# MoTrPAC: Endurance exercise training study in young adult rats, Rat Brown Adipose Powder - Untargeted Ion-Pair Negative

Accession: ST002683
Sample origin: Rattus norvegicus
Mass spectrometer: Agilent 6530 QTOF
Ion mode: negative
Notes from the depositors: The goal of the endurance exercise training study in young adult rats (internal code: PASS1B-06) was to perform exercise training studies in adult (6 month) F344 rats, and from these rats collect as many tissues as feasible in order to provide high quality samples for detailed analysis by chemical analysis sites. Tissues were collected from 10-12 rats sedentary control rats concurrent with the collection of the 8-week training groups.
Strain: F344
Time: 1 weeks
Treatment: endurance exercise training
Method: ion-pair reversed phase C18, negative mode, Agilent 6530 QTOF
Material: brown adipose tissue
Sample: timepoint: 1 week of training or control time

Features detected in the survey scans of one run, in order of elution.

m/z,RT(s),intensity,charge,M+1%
435.967,274,4.3e3,-,-
516.955,274,4.0e3,-,-
480.985,274,3.6e3,-,-
394.963,274,2.9e3,-,-
576.936,274,2.7e3,-,-
416.980,274,2.5e3,-,-
398.982,275,5.2e3,-,-
316.979,275,5.1e3,-,-
511.952,275,4.0e3,-,-
498.984,275,3.0e3,-,-
574.949,275,2.8e3,-,-
374.992,276,5.8e3,-,-
429.949,276,5.4e3,1,24
381.009,276,4.4e3,-,-
463.011,276,2.8e3,-,-
605.911,276,2.4e3,-,-
299.006,277,7.3e3,-,-
456.996,277,3.4e3,-,-
318.976,278,2.3e3,-,-
159.941,280,3.4e3,-,-
562.050,280,2.5e3,-,-
340.034,281,7.5e3,-,-
509.123,281,5.6e3,-,-
419.029,281,3.9e3,-,-
504.040,281,3.8e3,-,-
486.066,281,3.4e3,-,-
478.051,281,3.1e3,-,-
342.030,281,3.0e3,-,-
124.008,281,2.9e3,-,-
634.978,281,2.3e3,-,-
580.026,281,2.3e3,-,-
442.084,282,1.2e4,1,33
246.075,282,9.9e3,1,15
337.026,282,9.2e3,-,-
427.119,282,8.3e3,1,25
500.002,282,8.0e3,-,-
422.037,282,5.0e3,1,28
527.094,282,4.8e3,1,35
360.163,282,3.8e3,-,-
532.177,282,3.8e3,-,-
337.928,282,3.7e3,-,-
524.087,282,3.6e3,1,50
173.102,282,3.5e3,-,-
280.013,282,3.3e3,-,-
482.993,282,3.0e3,-,-
433.136,282,3.0e3,-,-
541.208,282,2.8e3,-,-
297.012,282,2.7e3,-,-
614.180,282,2.6e3,-,-
379.976,282,2.6e3,-,-
303.990,282,2.4e3,-,-
334.920,282,2.4e3,-,-
567.036,282,2.3e3,-,-
436.149,282,2.2e3,-,-
322.061,283,1.0e4,1,19
404.064,283,6.8e3,1,25
445.092,283,6.7e3,1,45
338.032,283,3.8e3,-,-
173.962,283,3.7e3,-,-
451.113,283,3.6e3,-,-
498.021,283,3.5e3,-,-
609.098,283,3.3e3,-,-
550.151,283,3.3e3,-,-
501.028,283,3.1e3,-,-
503.008,283,3.0e3,-,-
485.035,283,2.7e3,-,-
103.921,283,2.6e3,-,-
328.078,283,2.5e3,-,-
512.988,283,2.5e3,-,-
372.993,284,4.1e3,-,-
461.017,284,2.3e3,-,-
552.976,284,2.3e3,-,-
476.961,289,2.5e3,-,-
394.960,289,2.5e3,-,-
141.017,293,8.8e3,-,-
118.925,293,4.3e3,-,-
400.979,294,2.4e3,-,-
353.963,294,2.3e3,-,-
368.924,295,2.8e3,-,-
199.852,295,2.6e3,-,-
657.946,295,2.6e3,-,-
383.114,296,5.2e3,1,19
574.954,296,2.3e3,-,-
569.103,297,1.1e4,1,23
365.920,297,9.2e3,-,-
975.207,297,7.9e3,1,35
627.018,297,3.8e3,1,41
997.189,297,3.7e3,1,39
660.054,297,3.3e3,1,38
585.072,297,2.5e3,-,-
645.089,298,4.9e3,1,21
603.042,299,4.0e3,1,28
492.944,299,2.6e3,1,44
447.922,300,5.4e3,-,-
410.940,300,3.7e3,-,-
412.934,301,3.2e3,-,-
189.957,303,6.0e3,-,-
434.952,303,3.5e3,-,-
498.983,304,2.9e3,-,-
529.925,305,5.0e3,-,-
289.883,305,2.8e3,-,-
416.980,305,2.7e3,-,-
531.921,305,2.7e3,-,-
347.947,306,5.4e3,-,-
516.956,307,2.9e3,-,-
491.965,307,2.7e3,-,-
517.141,309,3.4e3,-,-
463.024,310,4.0e3,1,32
525.005,310,3.7e3,-,-
447.061,311,5.1e3,1,39
340.995,311,3.5e3,-,-
455.995,311,2.9e3,-,-
422.998,313,2.7e3,-,-
274.105,313,2.3e3,-,-
573.967,315,2.5e3,-,-
267.935,316,7.9e3,-,-
566.961,316,2.5e3,-,-
544.980,317,8.1e3,1,26
467.035,317,8.1e3,1,19
891.114,317,4.6e3,1,40
543.022,318,5.4e3,-,-
367.915,318,4.3e3,-,-
557.986,318,4.1e3,1,58
251.975,318,3.7e3,-,-
560.991,318,2.8e3,-,-
579.970,318,2.8e3,-,-
913.096,318,2.4e3,-,-
497.983,319,2.5e3,-,-
593.949,319,2.4e3,-,-
625.024,319,2.4e3,-,-
549.038,319,2.4e3,-,-
429.950,320,5.0e3,1,28
449.918,320,3.6e3,-,-
462.925,321,2.7e3,-,-
415.979,321,2.4e3,-,-
779.120,322,2.8e3,-,-
498.987,322,2.4e3,-,-
413.983,322,2.3e3,-,-
415.063,323,5.5e3,-,-
432.985,323,4.8e3,-,-
491.048,323,2.3e3,-,-
681.209,324,3.3e3,-,-
375.022,325,3.7e3,-,-
293.048,326,4.7e3,-,-
195.051,326,3.8e3,-,-
326.987,326,2.7e3,-,-
323.979,326,2.7e3,-,-
414.978,326,2.2e3,-,-
247.964,327,5.1e3,-,-
293.018,327,4.1e3,-,-
329.967,327,2.9e3,-,-
232.996,327,2.6e3,-,-
423.929,327,2.5e3,-,-
283.931,327,2.4e3,-,-
241.012,328,6.2e3,-,-
841.247,332,1.1e4,1,34
544.147,332,4.8e3,1,30
385.972,333,5.6e3,-,-
467.974,333,4.6e3,1,38
422.932,333,4.5e3,-,-
453.010,333,4.3e3,-,-
504.935,333,3.7e3,1,46
1115.292,333,3.4e3,-,-
651.068,333,3.2e3,-,-
363.921,333,3.1e3,-,-
437.045,333,3.0e3,-,-
818.192,333,2.6e3,-,-
503.944,333,2.5e3,-,-
546.161,333,2.4e3,-,-
388.980,334,1.0e4,-,-
371.007,334,7.4e3,-,-
645.053,334,6.2e3,-,-
403.982,334,5.1e3,-,-
390.976,334,4.8e3,-,-
621.978,334,4.6e3,-,-
386.979,334,4.6e3,-,-
603.003,334,4.1e3,-,-
859.078,334,4.1e3,-,-
865.093,334,4.0e3,-,-
874.041,334,3.8e3,-,-
1139.139,334,3.6e3,-,-
481.961,334,3.5e3,-,-
412.954,334,3.4e3,-,-
624.987,334,3.0e3,-,-
668.991,334,2.9e3,-,-
543.960,334,2.8e3,-,-
443.894,334,2.8e3,-,-
667.037,334,2.7e3,-,-
461.987,334,2.7e3,-,-
896.023,334,2.6e3,-,-
561.928,334,2.5e3,-,-
605.001,334,2.5e3,-,-
560.178,335,6.1e3,1,24
558.163,335,5.0e3,1,26
473.000,335,3.4e3,-,-
576.173,335,3.2e3,1,35
421.939,335,2.6e3,-,-
355.963,335,2.5e3,-,-
470.984,335,2.4e3,-,-
465.065,336,4.3e3,-,-
